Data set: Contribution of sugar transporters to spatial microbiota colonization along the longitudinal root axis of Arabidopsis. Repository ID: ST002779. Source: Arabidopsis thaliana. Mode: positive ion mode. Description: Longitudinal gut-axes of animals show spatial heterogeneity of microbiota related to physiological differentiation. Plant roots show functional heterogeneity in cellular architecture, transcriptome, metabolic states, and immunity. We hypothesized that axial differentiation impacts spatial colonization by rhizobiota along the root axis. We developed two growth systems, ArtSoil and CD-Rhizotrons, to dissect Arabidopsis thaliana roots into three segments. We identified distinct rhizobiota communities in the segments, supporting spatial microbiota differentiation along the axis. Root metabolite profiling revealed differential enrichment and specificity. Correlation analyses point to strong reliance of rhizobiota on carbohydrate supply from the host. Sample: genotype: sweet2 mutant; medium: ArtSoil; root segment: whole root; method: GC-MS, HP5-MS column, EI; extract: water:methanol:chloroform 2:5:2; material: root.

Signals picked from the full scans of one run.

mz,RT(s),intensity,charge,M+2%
246.1,638,3.0e3,-,-
346.2,638,2.6e3,-,-
175.0,638,2.3e3,-,-
318.1,638,2.3e3,1,-
85.0,638,2.2e3,-,-
72.1,638,6.3e3,-,-
262.1,638,4.2e3,1,-
350.2,638,1.1e4,-,-
351.1,638,4.4e3,-,-
255.1,643,9.0e3,1,18
70.1,643,6.5e3,-,-
133.0,643,5.2e3,-,-
269.0,643,4.8e3,-,-
281.0,643,2.5e3,-,-
135.0,643,2.5e3,-,-
110.0,643,2.4e3,-,-
225.0,643,2.3e3,1,-
299.1,644,5.7e3,1,15
211.0,644,5.4e3,1,12
173.1,646,6.5e3,-,-
172.0,646,5.4e3,-,-
133.0,646,5.0e3,-,-
191.0,646,4.3e3,1,-
103.0,646,8.3e3,1,22
139.0,646,6.4e3,-,-
229.1,647,5.8e3,1,-
179.0,647,5.2e3,1,17
253.0,647,2.8e3,-,-
211.0,648,7.0e3,1,12
142.0,649,6.1e3,-,-
206.1,649,5.2e3,-,-
283.1,649,3.5e3,1,-
337.1,649,2.8e3,1,15
352.1,649,2.4e3,1,-
100.0,650,4.0e3,-,-
243.0,650,2.3e3,-,-
89.0,652,2.4e3,-,-
97.0,652,2.3e3,-,-
103.1,652,7.7e3,-,-
262.1,652,6.6e3,-,-
173.0,652,5.8e3,-,-
172.0,652,4.2e3,-,-
207.0,654,1.5e4,1,-
385.0,654,9.8e3,1,23
267.0,654,5.0e3,-,-
205.0,654,4.2e3,-,-
487.1,654,3.4e3,1,-
294.9,654,2.6e3,-,-
325.0,654,1.5e4,1,-
383.0,654,1.3e4,1,-
248.9,654,6.1e3,-,-
285.0,654,3.7e3,1,-
310.9,654,2.5e3,-,-
252.9,654,2.4e3,1,-
250.9,654,4.7e3,-,-
271.1,654,8.3e3,1,11
200.0,654,2.7e3,-,-
98.0,654,5.7e3,-,-
71.1,655,5.8e3,-,-
85.1,655,4.7e3,-,-
70.0,655,3.2e3,-,-
116.0,655,6.1e3,-,-
99.0,655,4.6e3,-,-
151.0,655,2.9e3,-,-
61.0,655,2.9e3,-,-
145.0,655,2.8e3,-,-
131.0,655,1.8e4,-,-
134.0,655,1.2e4,-,-
72.1,655,1.2e4,-,-
192.1,655,1.2e4,-,-
305.1,655,8.7e3,-,-
129.0,655,6.1e3,-,-
135.0,655,5.8e3,1,-
193.0,655,4.4e3,-,-
115.0,655,3.7e3,-,-
132.0,655,3.6e3,-,-
260.0,655,3.0e3,-,-
306.1,656,1.5e4,-,-
319.1,656,1.4e4,1,18
143.0,656,1.3e4,-,-
203.0,656,6.2e3,-,-
204.0,656,3.6e3,-,-
105.0,656,2.8e3,-,-
163.0,656,3.9e3,-,-
155.0,656,2.7e3,-,-
125.0,656,3.3e3,-,-
84.0,656,3.0e3,-,-
209.0,657,2.6e3,-,-
243.1,658,3.3e3,-,-
109.0,659,2.7e3,-,-
97.1,660,6.5e3,-,-
99.1,660,5.6e3,-,-
123.0,660,3.2e3,-,-
67.0,660,2.4e3,-,-
86.0,661,3.0e3,-,-
174.1,661,2.1e4,1,10
200.1,661,2.5e3,-,-
103.0,661,8.2e3,-,-
88.0,661,3.0e3,-,-
116.0,662,2.2e4,-,-
100.1,662,1.6e4,-,-
101.0,662,8.3e3,-,-
161.1,662,7.5e3,1,11
66.0,662,4.2e3,-,-
201.0,662,3.4e3,-,-
115.1,662,2.0e4,-,-
128.0,662,1.1e4,-,-
129.0,662,4.0e3,-,-
146.0,662,3.6e3,-,-
172.0,662,3.5e3,-,-
142.0,662,2.5e3,-,-
102.0,662,2.3e3,-,-
111.0,662,7.6e3,-,-
141.0,662,4.8e3,-,-
275.1,662,3.5e3,1,12
185.0,662,2.8e3,-,-
217.1,662,2.6e3,-,-
83.1,662,2.6e3,-,-
159.0,662,2.8e3,-,-
143.0,662,2.4e3,-,-
227.1,663,2.5e3,-,-
221.1,664,8.0e3,1,17
341.0,664,4.6e3,1,21
355.1,664,2.8e3,1,22
517.2,664,2.6e3,1,-
154.0,665,2.5e3,-,-
95.1,666,5.1e3,-,-
67.0,666,2.3e3,-,-
96.1,666,8.5e3,-,-
70.1,666,5.1e3,-,-
95.0,666,5.1e3,-,-
87.0,666,4.8e3,-,-
185.1,666,4.0e3,-,-
126.0,666,3.9e3,-,-
61.0,666,3.4e3,-,-
137.1,666,3.1e3,-,-
231.1,667,2.2e4,1,9
213.1,667,2.1e4,-,-
125.1,667,2.0e4,-,-
111.1,667,1.8e4,1,-
129.0,667,1.6e4,-,-
127.1,667,1.5e4,1,-
229.1,667,1.3e4,1,-
109.1,667,1.1e4,-,-
141.1,667,9.7e3,-,-
72.1,667,7.1e3,-,-
173.1,667,7.1e3,-,-
113.1,667,6.9e3,-,-
201.1,667,6.9e3,1,10
121.1,667,5.9e3,-,-
71.1,667,4.4e3,-,-
115.0,667,3.3e3,-,-
171.0,667,2.9e3,-,-
93.0,667,2.5e3,-,-
132.0,667,6.8e3,-,-
214.1,667,5.7e3,-,-
116.0,667,4.3e3,-,-
172.0,667,3.2e3,-,-
101.0,667,2.9e3,-,-
81.0,667,2.8e3,-,-
82.1,667,2.4e3,-,-
244.1,668,4.4e3,-,-
174.1,669,1.7e4,1,11
142.1,669,5.2e3,-,-
268.0,669,2.4e3,-,-
267.0,669,5.4e3,-,-
349.1,669,2.4e3,1,-
369.1,670,2.5e3,1,12
158.1,670,1.7e4,1,-
217.1,670,5.7e3,-,-
170.0,670,4.6e3,-,-
212.0,670,3.0e3,-,-
99.0,670,6.2e3,-,-
205.0,670,3.2e3,-,-
120.0,670,3.0e3,-,-
341.0,670,2.7e3,-,-
221.0,671,5.0e3,-,-
250.1,674,4.3e3,1,19
317.1,674,2.7e3,-,-
293.1,674,8.2e3,-,-
129.0,674,6.0e3,-,-
348.1,674,4.3e3,-,-
294.1,674,3.2e3,1,12
208.0,674,2.9e3,-,-
160.0,674,5.3e3,-,-
246.1,674,3.0e3,-,-
132.0,674,7.6e3,-,-
245.1,674,7.6e3,-,-
191.0,674,4.3e3,-,-
206.0,674,2.4e3,-,-
216.1,675,1.9e4,-,-
189.1,675,1.4e4,-,-
292.1,675,1.4e4,-,-
334.1,675,1.3e4,1,17
142.0,675,1.1e4,-,-
172.1,675,8.1e3,-,-
244.0,675,6.6e3,-,-
221.1,675,6.4e3,-,-
205.1,675,5.4e3,-,-
114.0,675,3.6e3,-,-
